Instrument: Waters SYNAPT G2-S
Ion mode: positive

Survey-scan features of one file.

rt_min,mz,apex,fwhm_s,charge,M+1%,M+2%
16.29,915.727,3.5e2,30,-,-,-
16.29,1084.379,3.4e2,26,-,-,-
16.29,248.057,3.0e2,32,-,-,-
16.29,1069.369,2.9e2,24,-,-,-
16.29,415.260,2.8e2,22,-,-,-
16.29,530.541,2.4e2,51,-,-,-
16.29,358.044,1.4e2,17,-,-,-
16.33,949.331,5.4e2,15,-,-,-
16.33,845.721,5.0e2,21,-,-,-
16.33,1068.351,4.7e2,22,-,-,-
16.33,689.218,3.0e2,28,-,-,-
16.33,575.522,3.0e2,22,-,-,-
16.33,524.489,2.4e2,17,-,-,-
16.33,1159.401,1.7e2,32,-,-,-
16.38,804.680,5.2e2,24,-,-,-
16.38,1142.389,5.1e2,28,-,-,-
16.38,782.753,4.6e2,37,-,-,-
16.38,1157.402,4.3e2,30,-,-,-
16.38,872.807,3.0e2,36,-,-,-
16.42,1170.386,5.2e2,24,-,-,-
16.42,794.755,4.9e2,20,1,59,-
16.42,371.069,4.8e2,39,-,-,-
16.42,768.733,4.0e2,36,-,-,-
16.42,899.824,3.7e2,34,-,-,-
16.42,509.469,3.5e2,28,-,-,-
16.42,332.311,2.7e2,38,-,-,-
16.42,1115.335,2.6e2,13,-,-,-
16.42,1155.307,2.2e2,16,-,-,-
16.45,893.741,5.5e2,30,-,-,-
16.45,711.235,5.3e2,38,-,-,-
16.45,789.674,4.8e2,22,-,-,-
16.45,1144.383,3.9e2,30,-,-,-
16.45,696.674,3.4e2,26,-,-,-
16.45,668.644,3.3e2,38,-,-,-
16.45,948.316,3.1e2,18,-,-,-
16.45,828.684,3.1e2,42,-,-,-
16.45,577.534,2.7e2,19,-,-,-
16.45,694.205,2.5e2,34,-,-,-
16.45,882.736,2.4e2,16,-,-,-
16.45,291.994,2.3e2,20,-,-,-
16.45,535.485,2.3e2,24,-,-,-
16.45,520.149,2.2e2,37,-,-,-
16.45,901.839,1.7e2,28,-,-,-
16.48,867.718,5.6e2,49,-,-,-
16.48,820.772,5.4e2,22,-,-,-
16.48,237.079,4.7e2,13,-,-,-
16.48,896.808,4.7e2,34,-,-,-
16.48,489.063,3.8e2,36,-,-,-
16.48,1113.341,3.8e2,32,-,-,-
16.48,827.692,3.8e2,26,-,-,-
16.48,402.418,3.2e2,18,-,-,-
16.48,210.180,2.1e2,32,-,-,-
16.48,89.052,1.7e2,21,-,-,-
16.51,228.265,3.6e2,47,-,-,-
16.51,217.099,3.1e2,19,-,-,-
16.51,766.295,2.3e2,26,-,-,-
16.51,324.207,2.2e2,28,-,-,-
16.55,790.665,3.9e2,13,-,-,-
16.55,388.402,3.6e2,20,-,-,-
16.55,1145.384,3.1e2,43,-,-,-
16.55,783.755,2.8e2,32,-,-,-
16.55,871.728,2.6e2,13,-,-,-
16.60,857.736,5.3e2,13,-,-,-
16.60,898.823,4.6e2,30,-,-,-
16.60,1173.399,3.5e2,19,-,-,-
16.60,363.312,2.7e2,16,-,-,-
16.60,809.772,2.3e2,19,-,-,-
16.60,651.169,2.1e2,20,-,-,-
16.63,874.820,4.4e2,36,-,-,-
16.63,519.152,4.1e2,51,-,-,-
16.63,780.177,3.8e2,62,1,64,-
16.63,858.751,3.6e2,37,-,-,-
16.63,440.223,1.9e2,11,-,-,-
16.63,634.469,1.8e2,24,-,-,-
16.63,432.292,1.6e2,19,-,-,-
16.67,822.792,4.6e2,17,1,66,-
16.67,881.730,3.3e2,33,-,-,-
16.67,577.538,3.0e2,68,-,-,-
16.67,400.991,2.4e2,26,-,-,-
16.67,873.806,2.1e2,8,-,-,-
16.67,1001.243,1.9e2,17,-,-,-
16.70,796.764,4.2e2,43,1,73,-
16.70,577.142,3.2e2,58,-,-,-
16.70,215.220,3.0e2,36,-,-,-
16.70,332.305,2.9e2,23,-,-,-
16.70,1188.362,2.3e2,26,-,-,-
16.73,365.162,3.8e2,49,-,-,-
16.73,894.744,3.3e2,32,-,-,-
16.73,950.320,3.0e2,51,-,-,-
16.73,876.304,2.3e2,38,-,-,-
16.73,1185.368,2.2e2,20,-,-,-
16.73,332.915,1.9e2,15,-,-,-
16.73,223.023,1.4e2,22,-,-,-
16.77,818.392,4.5e2,39,-,-,-
16.77,445.130,4.1e2,24,-,-,-
16.77,1023.344,2.5e2,26,-,-,-
16.77,875.819,2.2e2,20,-,-,-
16.77,177.108,1.9e2,17,-,-,-
16.82,523.485,4.7e2,47,-,-,-
16.82,822.785,4.5e2,43,1,67,-
